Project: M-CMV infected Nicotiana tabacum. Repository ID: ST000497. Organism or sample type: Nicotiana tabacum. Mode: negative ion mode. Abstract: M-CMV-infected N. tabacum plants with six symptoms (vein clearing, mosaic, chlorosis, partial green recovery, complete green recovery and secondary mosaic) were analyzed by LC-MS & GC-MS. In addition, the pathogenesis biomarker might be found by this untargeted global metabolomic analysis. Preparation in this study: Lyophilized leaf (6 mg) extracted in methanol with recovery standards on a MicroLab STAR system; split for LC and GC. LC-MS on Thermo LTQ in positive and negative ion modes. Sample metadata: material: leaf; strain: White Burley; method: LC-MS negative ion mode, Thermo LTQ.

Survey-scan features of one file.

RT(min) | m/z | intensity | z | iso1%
0.69 | 745.2 | 2.3e3 | - | -
0.69 | 544.3 | 2.0e3 | - | -
0.70 | 281.2 | 4.7e3 | - | -
0.70 | 316.9 | 4.7e3 | - | -
0.70 | 426.0 | 4.7e3 | - | -
0.70 | 507.0 | 4.1e3 | - | -
0.70 | 241.1 | 3.9e3 | - | -
0.70 | 569.0 | 3.8e3 | - | -
0.70 | 344.1 | 3.5e3 | - | -
0.70 | 503.8 | 3.2e3 | - | -
0.70 | 505.9 | 2.9e3 | - | -
0.70 | 526.1 | 2.8e3 | - | -
0.70 | 326.1 | 2.4e3 | - | -
0.70 | 489.0 | 2.2e3 | - | -
0.70 | 740.4 | 2.1e3 | - | -
0.71 | 321.1 | 4.9e3 | - | -
0.71 | 192.9 | 4.4e3 | - | -
0.71 | 304.1 | 4.2e3 | - | -
0.71 | 315.1 | 3.7e3 | - | -
0.71 | 106.1 | 3.4e3 | - | -
0.71 | 429.0 | 2.3e3 | - | -
0.71 | 501.0 | 2.2e3 | - | -
0.71 | 312.1 | 1.5e3 | - | -
0.71 | 368.1 | 5.6e3 | - | -
0.71 | 318.9 | 5.3e3 | - | -
0.71 | 485.8 | 3.8e3 | - | -
0.71 | 281.0 | 3.6e3 | - | -
0.71 | 465.1 | 2.5e3 | - | -
0.71 | 196.1 | 2.5e3 | - | -
0.71 | 502.9 | 2.4e3 | - | -
0.71 | 265.0 | 2.4e3 | - | -
0.71 | 647.6 | 2.2e3 | 1 | 60
0.71 | 547.9 | 2.0e3 | - | -
0.71 | 515.1 | 1.8e3 | - | -
0.71 | 384.0 | 1.4e3 | - | -
0.71 | 627.0 | 1.4e3 | - | -
0.71 | 760.1 | 1.4e3 | - | -
0.71 | 466.9 | 1.3e3 | - | -
0.72 | 337.1 | 6.0e3 | - | -
0.72 | 194.2 | 3.7e3 | - | -
